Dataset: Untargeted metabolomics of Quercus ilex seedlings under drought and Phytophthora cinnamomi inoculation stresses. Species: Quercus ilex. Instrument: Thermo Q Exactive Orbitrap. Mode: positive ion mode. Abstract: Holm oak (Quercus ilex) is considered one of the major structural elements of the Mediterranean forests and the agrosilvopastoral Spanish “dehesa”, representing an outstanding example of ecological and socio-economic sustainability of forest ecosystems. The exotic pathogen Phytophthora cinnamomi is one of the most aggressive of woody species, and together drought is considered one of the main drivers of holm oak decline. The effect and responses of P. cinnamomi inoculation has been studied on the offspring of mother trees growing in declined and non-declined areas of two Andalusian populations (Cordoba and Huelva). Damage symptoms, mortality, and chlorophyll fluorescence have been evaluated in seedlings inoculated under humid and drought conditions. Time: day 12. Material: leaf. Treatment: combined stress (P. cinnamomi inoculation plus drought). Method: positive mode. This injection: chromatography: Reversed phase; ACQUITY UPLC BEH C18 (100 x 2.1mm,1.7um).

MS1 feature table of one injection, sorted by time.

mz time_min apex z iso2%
259.0921 0.47 5.4e6 - -
275.1233 0.47 4.3e6 - -
213.0965 0.47 4.0e6 - -
344.1546 0.47 3.8e6 - -
74.0599 0.47 3.8e6 - -
224.1124 0.47 3.3e6 - -
318.1292 0.47 2.6e6 - -
222.0968 0.48 9.5e6 - -
87.0439 0.48 9.2e6 - -
252.1074 0.48 9.0e6 - -
266.1230 0.48 9.0e6 - -
73.0282 0.48 8.6e6 - -
153.0755 0.48 8.4e6 - -
264.1073 0.48 8.1e6 - -
141.0656 0.48 7.9e6 - -
81.0333 0.48 7.9e6 - -
159.0647 0.48 6.9e6 - -
291.1069 0.48 6.8e6 - -
271.0807 0.48 5.8e6 - -
342.1390 0.48 5.5e6 - -
286.1128 0.48 5.2e6 - -
143.0701 0.48 5.2e6 - -
250.0916 0.48 5.2e6 - -
268.1022 0.48 4.9e6 - -
292.1024 0.48 4.7e6 - -
178.0706 0.48 4.7e6 - -
235.0920 0.48 4.5e6 - -
191.1023 0.48 4.4e6 - -
205.0816 0.48 4.3e6 - -
296.0974 0.48 4.2e6 - -
185.0443 0.48 4.2e6 - -
179.0546 0.48 4.0e6 - -
131.0587 0.48 3.7e6 - -
208.0812 0.48 3.4e6 - -
144.0653 0.48 3.2e6 - -
167.0336 0.48 3.2e6 - -
105.0544 0.48 3.0e6 - -
367.0632 0.48 3.0e6 - -
191.0659 0.48 2.9e6 - -
238.0917 0.48 2.7e6 - -
125.0595 0.48 2.6e6 - -
247.0807 0.48 2.5e6 - -
91.0388 0.48 2.2e6 - -
169.0492 0.48 2.0e6 - -
236.0761 0.48 1.4e6 - -
190.0706 0.48 1.0e6 - -
357.1384 0.49 9.2e6 - -
148.0965 0.49 7.7e6 - -
117.0674 0.49 7.6e6 - -
231.0261 0.49 7.4e6 - -
264.0709 0.49 7.3e6 - -
113.0231 0.49 7.2e6 - -
149.0442 0.49 5.9e6 - -
103.0388 0.49 5.6e6 - -
287.0788 0.49 5.0e6 - -
272.0873 0.49 4.9e6 - -
255.0971 0.49 4.3e6 - -
141.0180 0.49 3.9e6 - -
337.1118 0.49 3.9e6 - -
174.0393 0.49 3.7e6 - -
186.0758 0.49 3.5e6 - -
296.1335 0.49 3.4e6 - -
141.0544 0.49 3.2e6 - -
123.0551 0.49 2.8e6 - -
199.0708 0.49 2.6e6 - -
368.1547 0.49 2.6e6 - -
161.0441 0.49 2.6e6 - -
384.1493 0.49 2.5e6 - -
355.1233 0.49 2.5e6 - -
178.1071 0.49 2.1e6 - -
155.0335 0.49 1.9e6 - -
75.0439 0.49 1.9e6 - -
236.1123 0.49 1.5e6 - -
227.0906 0.49 1.5e6 - -
227.1022 0.49 9.7e5 - -
113.0595 0.50 8.0e6 - -
206.1020 0.50 7.3e6 - -
150.0772 0.50 7.2e6 - -
149.0806 0.50 6.6e6 - -
218.1019 0.50 6.2e6 - -
219.0972 0.50 5.4e6 - -
229.0815 0.50 5.1e6 - -
167.0910 0.50 4.6e6 - -
244.0925 0.50 4.1e6 - -
497.0918 0.50 3.7e6 - -
199.0634 0.50 3.7e6 - -
205.1179 0.50 3.5e6 - -
227.0579 0.50 3.0e6 - -
249.0712 0.50 3.0e6 - -
202.1070 0.50 2.8e6 - -
257.0685 0.50 2.7e6 - -
189.0502 0.50 2.6e6 - -
242.1018 0.50 2.6e6 - -
262.0917 0.50 2.5e6 - -
142.0860 0.50 2.3e6 - -
192.0499 0.50 2.3e6 - -
162.1121 0.50 2.3e6 - -
248.1125 0.50 2.2e6 - -
124.0755 0.50 2.1e6 - -
241.0372 0.50 2.0e6 - -
293.0980 0.50 2.0e6 - -
265.0914 0.50 1.9e6 - -
335.0392 0.50 1.9e6 - -
71.0490 0.50 1.8e6 - -
483.0761 0.50 1.7e6 - -
140.0703 0.50 1.6e6 - -
177.0390 0.50 1.2e6 - -
211.0267 0.50 1.1e6 - -
168.0653 0.50 1.1e6 - -
172.0965 0.50 1.1e6 - -
188.0915 0.51 7.0e6 - -
162.0758 0.51 6.9e6 - -
233.1128 0.51 5.3e6 - -
133.0493 0.51 5.1e6 - -
241.0737 0.51 5.1e6 - -
197.0475 0.51 4.8e6 - -
198.0758 0.51 3.8e6 - -
289.0680 0.51 3.6e6 - -
156.0652 0.51 3.4e6 - -
125.0232 0.51 3.4e6 - -
158.1536 0.51 3.2e6 - -
131.0101 0.51 2.7e6 - -
263.0876 0.51 2.5e6 - -
109.0647 0.51 2.2e6 - -
153.0578 0.51 2.2e6 - -
189.1232 0.51 2.1e6 - -
226.1281 0.51 2.0e6 - -
307.0796 0.51 2.0e6 - -
357.0446 0.51 2.0e6 - -
315.0707 0.51 1.9e6 - -
181.0526 0.51 1.9e6 - -
867.2119 0.51 1.7e6 - -
119.0335 0.51 1.6e6 - -
189.0759 0.51 1.6e6 - -
115.0752 0.51 1.5e6 - -
167.0370 0.51 1.2e6 - -
179.0910 0.51 1.1e6 - -
231.0971 0.51 1.1e6 - -
310.1492 0.52 7.1e6 1 -
202.0707 0.52 6.0e6 - -
238.1281 0.52 5.5e6 - -
158.0809 0.52 4.6e6 - -
262.1281 0.52 4.6e6 - -
395.1155 0.52 3.5e6 - -
172.0601 0.52 3.4e6 - -
153.0544 0.52 3.1e6 - -
298.1493 0.52 3.0e6 - -
379.1205 0.52 2.9e6 - -
328.1598 0.52 1.9e6 - -
253.0233 0.52 1.8e6 - -
206.0655 0.52 1.8e6 - -
224.0912 0.52 1.6e6 - -
935.0768 0.52 1.6e6 - -
158.0921 0.52 1.5e6 - -
426.0448 0.52 1.3e6 - -
400.1807 0.52 1.2e6 - -
440.1755 0.52 1.1e6 - -
250.1282 0.52 1.0e6 - -
340.1234 0.54 6.0e6 - -
274.0918 0.54 4.9e6 - -
177.0058 0.54 1.8e6 - -
160.0602 0.54 1.8e6 - -
247.1285 0.54 1.6e6 - -
377.1049 0.54 1.3e6 - -
224.0526 0.54 1.1e6 - -
224.0761 0.54 9.3e5 - -
345.0792 0.55 4.8e6 1 -
305.0846 0.55 3.0e6 - -
291.9872 0.55 2.0e6 - -
189.0727 0.55 1.9e6 - -
89.0231 0.55 1.4e6 - -
321.1153 0.55 1.4e6 - -
380.0032 0.55 1.2e6 - -
200.0550 0.56 1.3e6 - -
107.0701 0.56 1.1e6 - -
89.0595 0.57 5.0e6 - -
321.9614 0.57 2.1e6 - -
233.9454 0.57 1.9e6 - -
173.0415 0.57 1.6e6 - -
102.1276 0.63 2.9e6 - -
229.1544 0.64 6.1e6 - -
123.0551 0.65 5.5e6 1 -
500.1029 0.65 1.8e6 1 -
123.0472 0.65 1.6e6 - -
300.1551 0.65 1.3e6 - -
84.0442 0.65 1.2e6 - -
155.0337 0.65 1.2e6 - -
261.0942 0.65 9.6e5 - -
143.0677 0.67 4.5e6 1 -
85.0646 0.67 4.5e6 1 -
103.0752 0.67 2.0e6 - -
196.0576 0.67 1.2e6 - -
119.0188 0.67 1.2e6 - -
121.0857 0.67 9.8e5 - -
129.0180 0.69 6.3e6 1 -
210.0606 0.69 5.5e6 - -
139.0024 0.69 3.4e6 1 -
147.0286 0.69 3.3e6 - -
150.0773 0.69 3.2e6 - -
175.0234 0.69 2.8e6 - -
291.9509 0.69 2.0e6 - -
193.0341 0.69 1.9e6 - -
111.0075 0.69 1.4e6 - -
157.0131 0.69 1.2e6 - -
152.0704 0.71 5.5e6 - -
139.0388 0.71 5.2e6 - -
134.0598 0.71 1.1e6 - -
332.1336 0.73 6.6e6 1 -
158.1537 0.73 1.1e6 - -
152.0316 0.75 1.8e6 - -
259.0922 0.75 1.7e6 - -
113.0344 0.77 3.1e6 - -
191.0215 0.77 1.4e6 - -
245.0764 0.77 1.1e6 - -
154.0497 0.79 1.2e6 - -
184.0604 0.80 1.1e6 - -
240.1439 0.82 7.3e6 1 -
177.0755 0.82 4.6e6 1 -
195.0862 0.82 4.5e6 1 -
411.1468 0.82 2.1e6 1 -
212.1126 0.82 2.0e6 - -
376.1598 0.83 2.8e6 1 -
344.1336 0.83 2.7e6 1 -
423.1468 0.83 1.0e6 - -
123.0439 0.84 4.9e6 - -
147.0439 0.84 2.9e6 1 -
119.0490 0.84 2.5e6 1 -
298.0918 0.84 1.1e6 - -
140.0704 0.85 1.2e6 - -
138.0912 0.87 6.3e6 1 -
179.0700 0.87 5.8e6 1 -
229.0680 0.87 4.5e6 1 -
101.0232 0.87 4.4e6 - -
207.0861 0.87 4.4e6 1 -
137.0596 0.87 3.6e6 1 -
237.0730 0.87 2.9e6 1 -
153.0544 0.87 2.3e6 1 -
252.1439 0.87 1.6e6 - -
171.0651 0.87 1.4e6 - -
197.0808 0.87 1.3e6 - -
224.1126 0.87 1.2e6 - -
151.0388 0.87 1.2e6 - -
231.0836 0.88 5.5e6 1 -
226.1282 0.88 2.2e6 1 -
188.0551 0.88 1.5e6 - -
261.0367 0.88 1.2e6 - -
242.1020 0.88 1.0e6 - -
210.0370 0.88 9.8e5 - -
170.0446 0.90 1.2e6 - -
314.0915 0.90 9.3e5 - -
169.0468 0.91 4.4e6 1 -
186.0758 0.94 1.4e6 - -
143.0337 0.95 4.3e6 1 -
202.0708 0.95 2.5e6 1 -
86.0599 0.95 1.1e6 - -
129.0181 0.98 4.0e6 1 -
206.1021 0.98 1.4e6 1 -
150.9686 0.98 1.2e6 - -
171.0288 0.98 1.0e6 - -
113.0232 1.00 3.4e6 - -
141.9585 1.00 1.7e6 - -
115.0056 1.02 1.6e6 - -
151.0389 1.02 1.5e6 - -
714.5357 1.02 1.1e6 2 -
175.0277 1.03 9.9e5 - -
342.1156 1.05 1.4e6 1 -
320.1337 1.05 9.6e5 - -
86.0963 1.06 7.5e6 1 -
171.0258 1.06 4.2e6 - -
319.0997 1.06 1.9e6 1 -
649.2180 1.06 1.8e6 1 -
314.1442 1.06 1.3e6 1 -
227.0911 1.07 2.4e6 1 -
113.0571 1.07 1.1e6 - -
284.0987 1.09 6.2e6 1 106
302.0868 1.09 4.7e6 1 -
152.0565 1.09 3.3e6 1 -
212.0915 1.09 1.7e6 - -
147.0439 1.09 1.6e6 1 -
179.0701 1.10 9.5e6 1 -
237.0731 1.10 5.9e6 1 -
137.0596 1.10 5.7e6 1 -
197.0807 1.10 2.0e6 1 -
169.1221 1.11 1.1e6 - -
102.9701 1.13 1.8e6 - -
184.0602 1.14 5.2e6 1 -
294.1545 1.14 4.4e6 1 -
120.9806 1.17 9.2e5 - -
201.0731 1.18 3.0e6 1 -
223.9795 1.18 1.1e6 - -
188.0915 1.20 7.3e6 1 -
345.0813 1.20 4.0e6 1 -
170.0809 1.21 2.2e6 1 -
221.0918 1.21 1.9e6 1 -
192.1228 1.24 9.8e5 - -
935.0778 1.26 3.0e6 1 17
102.9701 1.26 1.9e6 - -
289.0891 1.33 2.2e6 1 -
284.1338 1.35 1.1e6 - -
131.0701 1.36 2.1e6 1 -
113.0595 1.36 1.5e6 - -
383.1445 1.37 2.1e6 1 -
153.0520 1.37 1.3e6 - -
227.0912 1.39 5.7e6 1 -
267.0836 1.39 1.4e6 1 -
802.1091 1.39 1.2e6 1 -
209.0807 1.40 1.1e6 1 -
767.0720 1.40 9.6e5 1 -
799.0982 1.40 9.4e5 1 -
173.0781 1.43 1.2e6 - -
120.9807 1.43 9.3e5 - -
867.2123 1.44 2.1e6 1 16
102.9701 1.44 2.0e6 - -
206.1021 1.44 1.3e6 1 -
111.0231 1.46 1.3e6 - -
163.0864 1.46 9.5e5 - -
129.0545 1.47 7.5e6 - -
286.0920 1.47 6.1e6 1 2
159.1126 1.48 1.0e6 - -
158.0810 1.52 2.1e6 1 -
140.0705 1.54 1.2e6 - -
166.0497 1.55 5.4e6 1 -
236.1126 1.55 1.2e6 - -
100.1119 1.55 1.2e6 - -
120.9806 1.55 9.4e5 - -
123.0439 1.56 1.4e6 - -
298.0920 1.58 2.6e6 1 -
229.0317 1.58 1.6e6 - -
127.0728 1.58 1.2e6 - -
102.9701 1.61 1.9e6 - -
172.0966 1.61 1.3e6 - -
345.0814 1.63 6.1e6 1 2
399.1258 1.63 2.5e6 1 -
153.0180 1.63 1.9e6 1 -
115.0388 1.63 1.2e6 - -
367.0633 1.63 9.2e5 1 -
383.1446 1.65 4.1e6 1 3
190.1072 1.65 1.5e6 - -
420.1496 1.70 9.8e5 1 -
139.0388 1.72 4.4e6 - -
156.0654 1.73 4.1e6 1 -
102.9701 1.74 2.0e6 - -
167.9713 1.74 1.7e6 - -
244.2018 1.78 1.5e6 1 -
177.9557 1.80 1.4e6 - -
234.1333 1.81 9.7e5 - -
129.0544 1.84 6.7e6 - -
139.0387 1.84 4.4e6 - -
394.1705 1.84 1.5e6 1 -
137.0596 1.85 2.6e6 1 -
102.9701 1.85 2.1e6 - -
179.0701 1.85 2.0e6 1 -
167.0701 1.85 1.4e6 1 -
149.0595 1.85 1.2e6 - -
166.0934 1.85 9.8e5 - -
542.2227 1.85 9.6e5 1 -
131.0490 1.88 1.1e6 - -
305.0654 1.89 5.4e6 1 6
139.0387 1.89 4.9e6 1 -
103.0541 1.89 2.5e6 1 -
298.0919 1.89 1.5e6 1 -
169.0493 1.89 1.4e6 - -
289.0704 1.89 9.9e5 - -
120.9807 1.89 9.6e5 - -
390.1390 1.93 1.4e6 1 -
159.0129 1.96 2.5e6 - -
319.0997 1.99 1.6e6 1 -
129.0544 2.01 6.2e6 - -
204.0688 2.01 1.3e6 - -
113.9635 2.03 1.4e6 - -
139.0752 2.07 2.8e6 1 -
102.9701 2.07 1.9e6 - -
157.0858 2.07 1.1e6 - -
155.0337 2.07 9.6e5 1 -
161.9694 2.12 1.4e6 - -
149.9609 2.17 5.9e6 - -
127.0752 2.17 3.0e6 1 -
328.1387 2.17 2.2e6 1 -
145.0858 2.18 9.4e6 1 -
167.0676 2.18 6.7e6 - -
172.9768 2.18 5.7e6 - -
103.0388 2.18 2.2e6 1 -
174.0581 2.18 2.0e6 - -
190.1435 2.18 1.7e6 - -
161.9811 2.18 1.2e6 - -
116.9858 2.19 2.7e6 - -
102.9701 2.19 2.1e6 - -
184.9853 2.19 1.5e6 - -
120.9807 2.19 1.1e6 - -
197.0808 2.22 7.7e6 1 -
209.0807 2.22 5.5e6 1 -
227.0911 2.22 3.1e6 1 -
424.1808 2.22 2.7e6 1 -
165.0545 2.22 9.2e5 - -
429.1362 2.23 4.0e6 1 4
131.9502 2.23 9.3e5 - -
327.0707 2.25 2.8e6 1 -
171.0286 2.25 2.1e6 - -
229.9271 2.26 1.6e6 - -
129.0544 2.27 5.9e6 - -
